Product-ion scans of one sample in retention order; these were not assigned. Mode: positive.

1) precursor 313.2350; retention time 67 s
mz = [297.1157, 295.0783, 293.0848, 285.1781, 277.0530, 267.1516, 258.0641, 257.1895, 253.2323, 253.0598, 239.0510, 237.0298, 231.0632, 229.1518, 228.1919, 227.1190, 225.1032, 219.1502, 211.1404, 205.0043, 197.0207, 185.1909, 173.0868, 158.0486, 157.0706, 131.1333, 111.0982, 109.0596]
h = [110, 267, 114, 153, 131, 1000, 120, 594, 145, 201, 121, 124, 227, 103, 219, 422, 208, 180, 128, 121, 246, 136, 147, 202, 146, 112, 122, 194]

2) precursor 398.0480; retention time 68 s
mz = [381.9865, 379.4025, 379.1536, 378.9708, 378.3195, 363.4201, 339.1701, 333.9595, 327.2036, 324.1792, 322.1162, 312.1703, 309.9618, 308.1470, 300.8344, 284.9590, 271.1321, 265.3075, 265.0883, 253.1350, 250.9473, 217.1308, 199.1422, 196.9871, 182.9906, 172.9359, 147.1324, 125.9723]
h = [197, 273, 201, 573, 943, 810, 557, 240, 521, 269, 292, 301, 397, 239, 267, 185, 1000, 208, 196, 470, 335, 275, 413, 177, 191, 358, 227, 192]

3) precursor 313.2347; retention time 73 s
mz = [297.0217, 296.0526, 295.2486, 283.1571, 277.0889, 269.2454, 267.1646, 266.0540, 265.1157, 257.0827, 254.0531, 253.1598, 243.1418, 242.8970, 237.1115, 228.1455, 227.0949, 225.1135, 217.1297, 211.2025, 203.0464, 197.1074, 173.1570, 165.0391, 159.0379, 157.0930, 135.0513, 133.1739]
h = [131, 126, 338, 131, 137, 155, 1000, 154, 242, 328, 91, 282, 89, 141, 97, 347, 284, 148, 94, 450, 121, 105, 109, 126, 86, 142, 154, 95]

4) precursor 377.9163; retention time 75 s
mz = [332.1307, 317.1450, 311.9911, 309.2178, 295.2172, 293.1758, 253.1002, 252.1715, 251.1190, 250.1089, 249.0088, 237.0958, 225.0426, 224.0800, 219.2093, 209.0555, 197.0495, 195.0389, 183.1927, 171.0747, 159.1442, 157.0557, 147.1182, 144.1244, 142.9825, 142.0260, 135.1219, 119.1371]
h = [112, 124, 182, 226, 129, 172, 330, 302, 802, 198, 143, 248, 246, 134, 118, 152, 399, 172, 195, 952, 1000, 688, 137, 146, 155, 116, 147, 135]

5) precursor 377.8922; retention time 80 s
mz = [361.2307, 351.1967, 341.1733, 309.2763, 295.2211, 259.8969, 253.1514, 252.9642, 252.1455, 251.1658, 236.0884, 234.1781, 221.0755, 209.0195, 205.0531, 199.0604, 172.0903, 171.0507, 160.1319, 159.1208, 158.1694, 157.0885, 145.0568, 144.0661, 142.0908, 141.0098, 135.1370, 105.1380]
h = [173, 124, 97, 371, 167, 100, 467, 203, 124, 1000, 104, 119, 151, 167, 93, 236, 123, 846, 189, 763, 157, 607, 165, 102, 114, 120, 162, 176]

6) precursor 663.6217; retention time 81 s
mz = [647.2596, 646.3351, 645.5861, 627.8489, 622.4047, 618.1650, 609.2924, 608.3311, 607.5923, 607.2881, 599.1174, 598.7412, 585.7096, 564.8368, 553.2920, 552.7876, 552.3005, 551.2618, 503.6780, 497.7428, 496.2171, 495.2053, 481.3654, 475.0218, 353.7093, 333.9614, 333.1102, 326.0530]
h = [32, 36, 32, 41, 84, 39, 67, 345, 64, 1000, 38, 38, 71, 41, 41, 65, 316, 951, 51, 51, 248, 372, 30, 40, 41, 72, 41, 31]

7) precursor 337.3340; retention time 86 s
mz = [331.2385, 320.0042, 319.0679, 318.2388, 304.8957, 291.1848, 277.0244, 259.3037, 251.9913, 237.9907, 236.8121, 223.0030, 222.0439, 221.1215, 207.0506, 203.0438, 192.9904, 192.0021, 189.9631, 185.0406, 162.1528, 161.9594, 161.1450, 159.9993, 135.0845, 133.0541, 132.0001, 104.0530]
h = [53, 162, 912, 85, 50, 227, 102, 33, 36, 32, 70, 44, 1000, 58, 276, 97, 36, 64, 33, 68, 37, 34, 59, 102, 42, 116, 40, 33]

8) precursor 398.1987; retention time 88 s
mz = [392.4596, 385.6788, 382.1222, 380.1292, 379.2264, 378.3246, 374.7097, 369.1779, 364.2445, 363.2515, 358.0565, 357.0511, 338.0462, 313.3034, 312.2590, 310.1389, 280.1472, 271.1036, 255.2094, 254.2404, 253.2366, 253.0041, 245.2088, 217.2730, 212.1470, 157.1595, 150.0530, 135.0693]
h = [188, 439, 214, 338, 338, 417, 181, 270, 394, 505, 344, 227, 344, 210, 536, 1000, 500, 433, 283, 218, 387, 265, 264, 188, 351, 344, 278, 273]

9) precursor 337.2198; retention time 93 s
mz = [333.1467, 320.3628, 320.0159, 319.0554, 318.1065, 315.9908, 307.2405, 305.0395, 294.8658, 292.1297, 291.0386, 289.8351, 278.0070, 276.9500, 273.9279, 264.0440, 261.9603, 243.0218, 235.0720, 226.0836, 224.9282, 223.0191, 222.0160, 216.8970, 206.9988, 189.9771, 174.0471, 125.1470]
h = [48, 60, 265, 1000, 57, 67, 63, 57, 42, 56, 68, 45, 55, 108, 42, 45, 54, 52, 61, 60, 46, 125, 626, 56, 247, 76, 80, 47]

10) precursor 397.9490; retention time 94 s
mz = [396.1203, 392.2723, 380.1710, 379.8676, 379.1945, 378.8836, 378.3777, 378.1452, 364.3730, 363.3037, 363.1273, 338.2524, 337.3135, 336.3156, 312.2668, 312.0356, 310.0760, 308.0489, 303.8973, 280.2406, 279.1208, 271.3074, 270.0447, 253.1455, 214.0527, 200.1407, 147.0219, 135.9906]
h = [360, 346, 338, 260, 456, 245, 465, 1000, 400, 727, 1000, 323, 442, 338, 790, 283, 340, 250, 259, 284, 267, 355, 390, 657, 257, 378, 356, 335]

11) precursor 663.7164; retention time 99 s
mz = [646.9379, 646.0446, 644.7105, 639.0234, 625.8373, 617.6468, 608.3931, 607.6195, 607.2665, 602.1476, 598.0602, 587.8967, 569.4282, 553.5240, 553.2637, 552.2460, 551.8610, 551.2859, 550.8655, 549.2128, 496.1603, 495.2172, 401.8031, 381.9483, 336.0772, 335.3673, 322.0532, 320.0851]
h = [57, 53, 39, 58, 43, 36, 253, 55, 1000, 40, 45, 44, 63, 90, 40, 225, 50, 777, 51, 52, 186, 298, 45, 39, 40, 34, 35, 84]

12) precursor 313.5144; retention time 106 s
mz = [298.9595, 297.3051, 296.3074, 295.2347, 292.7116, 277.2024, 275.3028, 270.9291, 268.2046, 267.1938, 254.2044, 253.1968, 251.2108, 239.1228, 231.0294, 227.0820, 221.0530, 220.2093, 214.0802, 212.1297, 211.0220, 173.1021, 172.1943, 171.0370, 165.1064, 156.9594, 137.1663, 109.0818]
h = [484, 317, 371, 890, 210, 473, 235, 214, 283, 1000, 230, 778, 347, 441, 253, 367, 182, 229, 408, 401, 191, 430, 225, 288, 232, 229, 274, 338]

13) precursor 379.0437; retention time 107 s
mz = [363.0532, 360.3035, 334.0582, 331.9912, 309.2341, 296.2410, 295.3537, 295.0615, 293.2283, 283.2158, 267.2405, 255.1887, 254.2072, 253.2949, 253.0934, 252.1345, 251.1478, 237.1742, 213.0524, 211.0050, 205.1156, 201.0605, 199.1197, 197.0536, 185.1351, 171.0639, 159.0893, 157.1089]
h = [111, 145, 484, 104, 552, 217, 140, 119, 327, 161, 97, 231, 125, 253, 439, 406, 532, 143, 137, 128, 111, 112, 205, 210, 298, 586, 1000, 631]

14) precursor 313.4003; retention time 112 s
mz = [296.3066, 296.1094, 295.2442, 293.8928, 285.1465, 277.0963, 268.3170, 267.1677, 266.1158, 262.0532, 257.0359, 253.1186, 239.0779, 237.0844, 231.1782, 228.1260, 227.1786, 220.1419, 215.2409, 212.0531, 200.9907, 198.2406, 197.1469, 185.0816, 137.1251, 136.9893, 123.1199, 120.9990]
h = [330, 191, 832, 300, 315, 457, 625, 1000, 175, 163, 454, 318, 455, 289, 170, 547, 913, 256, 539, 347, 330, 168, 283, 215, 387, 804, 458, 180]

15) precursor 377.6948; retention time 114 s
mz = [366.1778, 361.2824, 360.3291, 359.2609, 358.9033, 347.8198, 314.9903, 297.1970, 295.0390, 293.0797, 253.1559, 252.1119, 251.1138, 250.1337, 249.0885, 211.0443, 209.0873, 208.1858, 198.9905, 197.0511, 196.1694, 185.0530, 171.1176, 159.0480, 157.0477, 147.0768, 142.1056, 125.0529]
h = [107, 133, 107, 258, 157, 183, 105, 106, 117, 159, 454, 238, 1000, 172, 132, 178, 151, 94, 96, 231, 175, 211, 396, 452, 372, 164, 313, 109]

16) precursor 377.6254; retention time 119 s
mz = [359.1960, 354.0846, 343.0845, 331.9593, 305.2408, 295.1103, 293.1916, 285.3355, 279.2191, 253.1690, 252.0676, 251.1966, 224.9662, 222.9591, 211.1934, 208.9951, 199.1161, 197.1346, 183.1195, 172.0611, 171.0517, 170.0219, 166.9622, 160.1590, 159.0690, 157.0845, 143.0458, 141.0843]
h = [168, 159, 122, 183, 114, 164, 387, 229, 130, 875, 153, 1000, 190, 150, 233, 123, 121, 399, 400, 223, 535, 171, 118, 252, 410, 397, 329, 136]

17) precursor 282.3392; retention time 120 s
mz = [276.7988, 266.3035, 265.2290, 264.9713, 264.2032, 263.1158, 259.8030, 248.2375, 247.1710, 246.0770, 245.1201, 239.8969, 236.2093, 226.2403, 225.1467, 222.9592, 219.1156, 209.0403, 190.9592, 183.0217, 178.0843, 177.0710, 174.9910, 171.0219, 151.0703, 149.0125, 134.9957, 109.1337]
h = [96, 266, 756, 109, 232, 334, 69, 104, 1000, 81, 121, 66, 68, 110, 151, 135, 61, 176, 107, 99, 61, 136, 81, 67, 135, 219, 160, 78]

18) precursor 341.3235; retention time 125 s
mz = [328.0524, 324.1779, 323.1644, 322.3063, 322.1327, 321.2832, 317.0845, 310.0529, 296.3628, 285.3276, 282.2466, 281.8966, 281.0970, 266.1468, 265.1042, 242.1157, 239.0845, 232.0840, 231.1155, 230.1784, 225.8341, 223.0838, 209.9876, 187.2088, 153.0534, 152.1576, 135.1684, 109.0155]
h = [260, 802, 550, 478, 817, 492, 910, 218, 365, 726, 309, 354, 339, 372, 428, 273, 203, 217, 500, 292, 244, 310, 383, 625, 237, 397, 555, 1000]

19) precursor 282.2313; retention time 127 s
mz = [266.0537, 265.1968, 263.1887, 257.8658, 249.2109, 248.2475, 248.0724, 247.2722, 246.1780, 245.0987, 239.0847, 234.0744, 221.2239, 209.1648, 198.0029, 191.0219, 171.0141, 168.9510, 167.1153, 165.0528, 163.1189, 157.0496, 153.0573, 139.1651, 138.1716, 121.0782, 111.0218, 109.1256]
h = [108, 1000, 254, 85, 135, 71, 64, 956, 81, 172, 109, 93, 252, 121, 89, 130, 68, 76, 106, 73, 186, 150, 188, 143, 114, 119, 84, 241]

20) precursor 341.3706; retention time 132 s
mz = [325.2341, 323.8684, 321.9785, 319.8333, 315.0836, 314.2718, 305.0219, 296.2440, 295.2405, 285.3291, 282.2672, 281.1152, 270.0906, 266.2073, 260.0848, 250.3030, 249.8967, 249.2404, 201.1780, 189.0529, 184.1143, 180.9592, 149.9593, 144.9900, 136.0219, 123.1468, 121.0842, 111.1162]
h = [442, 656, 1000, 161, 173, 202, 358, 385, 233, 924, 366, 242, 129, 172, 352, 151, 411, 341, 267, 440, 129, 196, 263, 226, 604, 693, 627, 633]

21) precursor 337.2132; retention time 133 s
mz = [333.0530, 320.0586, 319.0941, 318.0610, 317.6782, 304.7438, 303.3033, 293.0251, 292.0790, 290.9355, 290.0532, 288.0949, 277.0439, 255.9913, 248.9660, 243.0733, 238.9522, 222.9949, 221.9889, 221.0765, 216.9637, 209.0321, 206.9711, 206.1261, 203.0444, 191.9944, 190.0021, 183.1155]
h = [39, 147, 1000, 84, 59, 36, 137, 43, 56, 54, 56, 40, 307, 89, 80, 78, 51, 95, 620, 171, 204, 135, 374, 67, 160, 36, 218, 37]

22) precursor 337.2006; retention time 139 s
mz = [320.7404, 320.0782, 319.2207, 319.0286, 317.9978, 317.2546, 313.0532, 305.0784, 304.2099, 278.0841, 277.1005, 262.9284, 252.8349, 248.9594, 248.2219, 240.0609, 226.2719, 223.0369, 222.0193, 207.0668, 195.1528, 192.0217, 190.9044, 190.0081, 189.1153, 151.0508, 133.0379, 126.8970]
h = [53, 193, 54, 566, 178, 52, 94, 152, 70, 69, 256, 119, 52, 108, 113, 70, 64, 269, 1000, 452, 81, 91, 62, 92, 59, 52, 59, 53]

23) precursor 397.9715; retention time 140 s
mz = [396.0857, 395.3079, 382.1998, 381.1402, 380.3352, 379.3012, 378.3681, 378.0059, 377.3054, 369.3344, 367.2714, 363.2712, 351.1840, 338.2368, 337.2958, 322.1470, 311.1167, 308.0129, 271.1938, 270.1780, 269.1166, 266.1468, 253.1131, 251.0923, 237.1055, 199.0861, 197.1157, 150.9594]
h = [295, 262, 347, 357, 467, 448, 384, 360, 273, 439, 462, 1000, 391, 820, 356, 254, 630, 475, 543, 337, 485, 347, 783, 315, 343, 295, 279, 322]

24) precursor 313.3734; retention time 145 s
mz = [309.0229, 297.2090, 296.7346, 295.1639, 278.3030, 277.0858, 267.1916, 266.9722, 259.0554, 256.0530, 251.0889, 246.0216, 243.1468, 239.1102, 237.2601, 229.0220, 228.1366, 227.1013, 225.1108, 215.2249, 214.1780, 202.1155, 195.2407, 165.2088, 153.0901, 137.1546, 136.1224, 119.1466]
h = [189, 161, 175, 327, 282, 236, 1000, 248, 243, 346, 133, 140, 162, 190, 193, 261, 522, 182, 445, 383, 146, 360, 137, 141, 168, 435, 196, 165]

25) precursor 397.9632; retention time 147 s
mz = [395.9594, 382.7111, 380.3809, 379.3651, 378.3419, 378.0364, 368.6783, 366.3031, 364.2335, 363.2391, 354.9931, 350.0356, 322.0841, 312.1967, 311.2982, 310.1691, 272.1025, 271.2151, 258.1153, 254.1267, 253.1442, 252.1938, 217.1008, 211.1884, 199.0085, 161.0531, 155.0319, 147.0214]
h = [296, 297, 203, 998, 651, 440, 220, 324, 283, 926, 264, 241, 282, 284, 260, 483, 330, 598, 212, 282, 1000, 302, 188, 205, 351, 229, 545, 193]

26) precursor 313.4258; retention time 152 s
mz = [297.1467, 295.1651, 293.9191, 284.0232, 279.2718, 268.2069, 267.1982, 266.7331, 253.1600, 249.1161, 245.9905, 239.1809, 238.8370, 235.8969, 231.1891, 229.0532, 228.1024, 227.2406, 221.0218, 209.1469, 187.1740, 185.1304, 159.1484, 157.1301, 145.1042, 133.0450, 123.0732, 109.1280]
h = [142, 663, 227, 394, 180, 382, 638, 307, 761, 350, 128, 184, 232, 135, 195, 141, 132, 189, 195, 313, 502, 233, 336, 222, 149, 256, 1000, 890]

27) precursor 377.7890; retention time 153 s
mz = [375.3030, 360.1795, 358.1791, 336.8645, 309.2028, 297.1979, 295.1862, 294.2090, 278.9283, 267.2045, 265.1469, 253.1440, 252.1817, 251.1160, 239.1744, 238.1172, 201.1413, 198.9288, 197.0887, 185.1760, 183.1297, 171.1064, 159.0815, 157.0313, 155.0083, 147.0880, 142.0741, 129.0816]
h = [117, 120, 153, 146, 189, 107, 173, 117, 206, 106, 123, 375, 266, 1000, 177, 139, 160, 129, 294, 153, 130, 586, 252, 351, 216, 167, 197, 128]

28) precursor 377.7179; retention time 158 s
mz = [363.1472, 361.8030, 361.2166, 354.1877, 348.1785, 323.2096, 296.2291, 292.9991, 283.1411, 282.2092, 267.1267, 264.8661, 253.1258, 252.1256, 251.0716, 247.1468, 235.1780, 213.1492, 211.1772, 210.1569, 187.1394, 186.0931, 183.0529, 171.0788, 159.0549, 157.0758, 145.0845, 143.0217]
h = [132, 104, 127, 85, 70, 78, 107, 92, 109, 71, 280, 78, 303, 120, 1000, 94, 74, 153, 212, 113, 102, 78, 72, 626, 373, 187, 101, 116]

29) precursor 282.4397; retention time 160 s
mz = [266.2969, 265.2409, 264.1868, 263.1324, 257.2407, 248.2647, 247.2227, 245.1782, 223.1211, 221.1782, 217.0845, 211.1465, 205.0537, 199.0532, 198.1237, 183.0303, 177.1183, 172.0533, 170.0835, 165.0802, 163.1237, 149.1175, 135.1485, 129.0215, 127.9596, 125.0436, 123.0896, 107.0862]
h = [75, 610, 270, 161, 54, 58, 1000, 100, 40, 75, 66, 84, 63, 78, 55, 61, 99, 37, 40, 143, 144, 111, 155, 33, 68, 84, 295, 88]

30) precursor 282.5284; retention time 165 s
mz = [280.7720, 266.3077, 266.1154, 265.2103, 264.1794, 263.2290, 259.9281, 248.1538, 247.1977, 245.1137, 207.0774, 196.1156, 191.1759, 179.1465, 177.1346, 171.2103, 167.0806, 165.1887, 163.0848, 148.9620, 142.9594, 139.1514, 135.1465, 126.0531, 125.1080, 123.1467, 109.0710, 100.0494]
h = [144, 150, 111, 1000, 163, 153, 81, 165, 680, 84, 269, 131, 150, 54, 141, 98, 271, 72, 239, 134, 81, 158, 164, 91, 224, 59, 151, 99]

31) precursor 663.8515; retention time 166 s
mz = [655.4504, 646.1810, 638.0906, 631.3361, 628.1158, 608.2588, 607.4479, 607.2330, 601.0938, 600.6611, 582.7972, 573.4285, 570.3036, 559.2093, 553.1705, 552.2388, 551.2808, 550.0859, 532.2426, 515.6189, 514.1707, 511.2097, 496.1087, 495.2073, 492.5847, 334.0862, 308.1468, 216.0844]
h = [102, 58, 52, 51, 51, 368, 251, 827, 233, 104, 52, 91, 48, 51, 86, 606, 1000, 169, 63, 89, 62, 95, 334, 387, 79, 96, 47, 53]

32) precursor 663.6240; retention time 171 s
mz = [660.2097, 647.2419, 646.0431, 644.6162, 634.1469, 628.7897, 624.9289, 618.0855, 609.1578, 608.3712, 608.0813, 607.3983, 607.2766, 601.3344, 575.5844, 567.1487, 552.2323, 551.2841, 548.8342, 518.0383, 496.2953, 496.1237, 495.3897, 495.1834, 445.0222, 422.2242, 408.9906, 334.3355]
h = [97, 76, 125, 51, 135, 86, 63, 80, 62, 55, 82, 180, 1000, 67, 51, 63, 274, 561, 116, 57, 166, 99, 53, 220, 53, 50, 65, 69]

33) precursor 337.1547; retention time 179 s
mz = [331.0218, 323.3031, 320.1170, 319.0579, 318.2405, 301.9906, 294.0533, 291.0412, 278.9907, 278.0228, 276.9363, 274.0686, 265.9593, 249.0360, 238.0524, 221.9801, 221.0703, 216.9344, 207.9536, 207.0144, 203.1261, 190.0486, 184.1162, 174.0032, 162.0220, 159.9888, 132.1250, 119.0182]
h = [98, 61, 178, 1000, 76, 92, 58, 162, 71, 102, 89, 87, 60, 83, 67, 748, 147, 148, 113, 216, 129, 93, 114, 174, 83, 120, 139, 66]

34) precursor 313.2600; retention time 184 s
mz = [297.2719, 296.2874, 295.1381, 285.2718, 277.1648, 276.0338, 272.8971, 267.1915, 257.0849, 251.1666, 243.0617, 239.0781, 227.1292, 219.9908, 213.1349, 203.1469, 201.0529, 199.0781, 189.0931, 182.9360, 177.0685, 173.1038, 171.2094, 156.9902, 145.0209, 141.1780, 133.0777, 123.1063]
h = [402, 138, 1000, 188, 170, 200, 203, 601, 228, 462, 203, 146, 205, 128, 184, 132, 171, 272, 157, 176, 404, 267, 200, 198, 204, 337, 285, 333]

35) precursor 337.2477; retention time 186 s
mz = [322.9309, 320.2916, 320.0077, 319.0946, 318.1518, 317.9165, 306.0807, 301.0530, 293.9907, 291.0833, 282.1155, 278.9438, 277.0766, 276.8147, 253.9538, 232.0535, 223.0342, 222.0462, 217.1344, 208.0604, 207.1591, 207.0309, 202.9592, 189.0534, 175.0534, 174.0845, 170.1465, 132.0564]
h = [69, 65, 405, 863, 76, 90, 111, 89, 75, 138, 69, 181, 99, 178, 79, 106, 86, 1000, 60, 96, 84, 246, 63, 100, 66, 67, 58, 60]

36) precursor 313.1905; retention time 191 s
mz = [297.0418, 295.2197, 290.9308, 283.0217, 277.8914, 267.2060, 266.8149, 257.1927, 252.1781, 237.0847, 229.1022, 227.2614, 225.1470, 222.0842, 218.9907, 213.9278, 212.9281, 211.1498, 204.8967, 171.1329, 169.0361, 148.1131, 144.9591, 135.1688, 125.0527, 122.9593, 109.0727, 100.0494]
h = [299, 1000, 693, 509, 286, 566, 353, 482, 338, 316, 639, 816, 411, 415, 381, 310, 269, 302, 282, 270, 325, 365, 450, 519, 452, 345, 352, 462]

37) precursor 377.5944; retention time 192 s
mz = [375.8054, 360.1498, 359.1516, 357.9579, 333.0647, 295.2078, 293.3315, 283.2715, 279.3040, 265.0494, 255.1781, 253.0409, 252.1373, 251.1550, 250.2387, 245.1968, 244.0639, 199.1044, 197.0738, 195.2094, 183.9929, 177.0529, 171.9280, 171.1080, 159.0857, 157.0611, 145.0910, 130.1157]
h = [114, 123, 225, 93, 112, 101, 117, 110, 99, 94, 130, 241, 287, 1000, 159, 115, 143, 105, 270, 93, 108, 100, 145, 715, 653, 299, 94, 108]

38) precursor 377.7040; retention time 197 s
mz = [360.1292, 359.0609, 358.3399, 358.0689, 355.0882, 352.3359, 347.1522, 342.0233, 330.0411, 315.8674, 301.8031, 295.2717, 293.1234, 291.0891, 283.9595, 253.2490, 252.1357, 251.1490, 244.1190, 224.1366, 204.0219, 199.1408, 197.1533, 185.0293, 182.0842, 171.1421, 159.1535, 157.0647]
h = [139, 737, 170, 191, 134, 148, 164, 172, 140, 211, 167, 144, 459, 229, 188, 193, 314, 904, 291, 140, 147, 126, 340, 137, 235, 339, 1000, 568]

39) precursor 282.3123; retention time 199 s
mz = [265.1935, 264.1094, 263.1134, 248.2221, 247.1776, 246.2074, 245.1689, 242.0239, 238.8344, 205.1782, 193.0530, 185.0523, 184.1150, 183.1471, 179.1074, 176.0523, 172.0217, 167.0269, 165.1592, 163.1313, 158.9592, 149.1116, 142.0757, 137.0977, 133.0215, 128.1732, 126.9939, 121.0530]
h = [1000, 125, 835, 273, 854, 166, 64, 85, 115, 65, 69, 68, 189, 68, 161, 73, 77, 111, 178, 265, 64, 196, 83, 295, 151, 142, 169, 282]

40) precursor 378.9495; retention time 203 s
mz = [362.1206, 359.9228, 331.6756, 317.1125, 314.0921, 309.0958, 295.1943, 293.1692, 276.0842, 271.1496, 253.1474, 252.0255, 251.0908, 226.2298, 225.0531, 223.0665, 213.0277, 211.1000, 210.0848, 209.0148, 197.1055, 183.1116, 171.0622, 159.1275, 158.1235, 157.0320, 145.1469, 144.0531]
h = [381, 372, 272, 350, 379, 497, 320, 537, 309, 272, 674, 272, 443, 365, 417, 443, 266, 423, 238, 245, 454, 577, 512, 1000, 323, 586, 352, 271]

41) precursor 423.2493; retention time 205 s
mz = [413.2092, 406.2409, 405.0778, 404.2763, 404.0028, 403.4915, 401.1453, 397.6779, 394.3353, 386.2765, 383.9594, 381.0845, 380.1779, 379.2091, 378.1089, 377.6812, 365.3038, 361.1469, 359.0580, 347.0219, 341.0844, 339.1602, 331.3987, 262.2093, 261.0219, 236.9905, 228.1158, 185.0843]
h = [1000, 670, 468, 710, 741, 341, 526, 449, 502, 351, 524, 310, 620, 533, 615, 550, 702, 541, 528, 412, 409, 345, 355, 481, 374, 481, 701, 422]

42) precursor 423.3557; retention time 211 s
mz = [406.2892, 406.0613, 405.0228, 404.0924, 400.7244, 397.8359, 391.2093, 387.3341, 379.1778, 378.9930, 376.0844, 375.0417, 374.0232, 361.0772, 355.1156, 326.3974, 319.0842, 310.0312, 297.2403, 295.2096, 285.0844, 279.7328, 279.0530, 264.0880, 254.0532, 242.0220, 220.1155, 196.9595]
h = [457, 1000, 305, 779, 641, 525, 570, 489, 342, 297, 367, 250, 266, 269, 607, 547, 470, 773, 253, 330, 471, 597, 386, 283, 334, 309, 334, 407]

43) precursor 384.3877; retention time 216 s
mz = [370.1781, 368.7269, 368.0842, 366.9462, 364.9731, 355.9905, 350.0055, 349.1782, 328.9808, 327.7091, 324.0790, 323.1496, 312.0215, 308.0843, 307.2405, 294.8343, 275.3286, 274.1676, 273.1184, 271.3046, 255.0336, 228.9342, 227.1241, 192.0526, 161.0994, 157.0190, 144.0582, 139.0530]
h = [25, 30, 20, 30, 21, 20, 23, 19, 26, 18, 27, 133, 18, 18, 47, 18, 19, 154, 1000, 21, 51, 18, 25, 20, 46, 30, 31, 23]

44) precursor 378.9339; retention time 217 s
mz = [362.0390, 360.1103, 351.3033, 333.8879, 309.1783, 295.1786, 293.0533, 280.2409, 265.9515, 254.1420, 253.1572, 252.1818, 251.1317, 245.1586, 237.1786, 225.0375, 211.1076, 209.2248, 207.2405, 199.0714, 195.2057, 185.0466, 171.0169, 159.1699, 157.9279, 157.0759, 125.0794, 122.9774]
h = [329, 218, 227, 228, 258, 271, 165, 222, 206, 452, 458, 409, 504, 243, 318, 192, 217, 190, 274, 334, 223, 285, 562, 1000, 169, 386, 396, 165]

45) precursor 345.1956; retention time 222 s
mz = [328.0678, 327.0907, 314.0831, 313.0724, 266.9282, 220.0843, 170.0764, 169.0743]
h = [22, 127, 138, 1000, 12, 13, 26, 126]

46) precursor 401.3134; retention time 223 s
mz = [385.7005, 385.1982, 384.0267, 383.0783, 370.1112, 369.0778, 358.1577, 357.1014, 354.9279, 339.2096, 325.2722, 313.2111, 313.0142, 295.0570, 288.9258, 258.0533, 251.0796, 239.0847, 233.0658, 214.9992, 206.9803, 195.1081, 189.0806, 177.0490, 171.0149, 160.9954, 144.9615, 133.0566]
h = [88, 112, 190, 152, 103, 116, 237, 250, 95, 121, 110, 94, 264, 419, 102, 83, 614, 144, 86, 184, 129, 196, 366, 238, 116, 139, 118, 1000]

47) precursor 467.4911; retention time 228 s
mz = [456.1075, 451.2257, 449.1881, 448.1304, 440.0130, 437.1191, 430.2753, 424.2344, 424.0244, 423.1284, 418.6780, 414.0242, 409.9945, 409.1782, 404.0842, 385.8358, 378.9908, 357.2388, 354.9907, 348.0760, 336.3437, 336.1025, 334.1062, 332.0842, 303.1784, 249.0845, 196.9906, 180.0816]
h = [193, 743, 802, 263, 229, 173, 213, 147, 135, 1000, 135, 126, 213, 153, 184, 281, 201, 154, 197, 197, 167, 322, 224, 207, 145, 128, 198, 299]

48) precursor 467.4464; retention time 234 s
mz = [459.0532, 453.5218, 451.2568, 450.2065, 449.1664, 448.2335, 441.5084, 441.1784, 438.1094, 434.0841, 430.2058, 424.3291, 423.2018, 422.1456, 420.2624, 417.0219, 406.1491, 405.3217, 405.0533, 379.1779, 362.1157, 335.1155, 334.1135, 333.1140, 308.9911, 283.1160, 244.0531, 240.1156]
h = [112, 179, 331, 359, 278, 266, 93, 197, 242, 111, 137, 191, 1000, 227, 94, 115, 191, 145, 152, 105, 100, 94, 371, 191, 118, 314, 152, 95]

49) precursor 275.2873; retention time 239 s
mz = [258.1335, 257.1064, 255.8843, 243.0932, 242.9604, 238.1468, 227.2457, 225.1126, 217.9908, 216.1160, 208.0038, 207.7717, 207.0527, 202.9907, 200.0956, 196.0533, 183.9884, 182.0392, 175.1155, 163.8813, 157.1469, 148.1469, 141.9594, 141.0334, 135.0952, 119.0226, 111.0839, 108.8967]
h = [112, 134, 121, 154, 207, 78, 55, 281, 70, 69, 93, 130, 56, 64, 421, 51, 117, 1000, 119, 112, 79, 78, 117, 128, 71, 103, 68, 51]

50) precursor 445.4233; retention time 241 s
mz = [429.1602, 427.7411, 427.0164, 426.2426, 425.9350, 414.1375, 412.9846, 412.2094, 401.1984, 391.0396, 387.1474, 357.0560, 339.1463, 295.1160, 283.1639, 269.0600, 251.0818, 239.0441, 220.9998, 215.2224, 215.0247, 207.1033, 195.0619, 188.8564, 177.0686, 171.0793, 145.0850, 133.1049]
h = [291, 132, 219, 113, 180, 110, 141, 118, 477, 110, 115, 216, 306, 723, 280, 181, 436, 471, 206, 162, 449, 226, 137, 487, 692, 147, 562, 1000]

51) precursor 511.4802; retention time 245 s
mz = [493.2613, 487.3358, 480.7719, 474.8050, 468.1202, 467.2269, 464.2133, 453.1313, 450.3540, 449.1087, 434.9592, 429.1152, 423.1763, 422.1873, 421.9594, 410.9611, 380.3122, 379.2674, 361.2749, 352.8980, 317.1159, 286.9906, 268.0559, 259.1154, 242.8654, 238.0217, 215.0530, 199.1292]
h = [619, 103, 151, 59, 258, 1000, 80, 109, 63, 204, 89, 71, 281, 81, 132, 77, 63, 81, 114, 97, 155, 96, 170, 69, 52, 142, 61, 109]

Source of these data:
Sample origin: Fungi
Instrument: amaZon X
Preparation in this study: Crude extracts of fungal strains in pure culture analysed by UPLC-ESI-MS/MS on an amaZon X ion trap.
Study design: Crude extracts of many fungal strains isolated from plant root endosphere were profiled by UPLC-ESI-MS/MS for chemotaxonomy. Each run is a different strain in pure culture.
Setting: root endosphere isolate
Method: UPLC-ESI-MS/MS, amaZon X
Material: crude extract of pure fungal culture
Project: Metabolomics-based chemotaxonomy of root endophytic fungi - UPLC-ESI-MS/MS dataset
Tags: Endophytes, Fungi
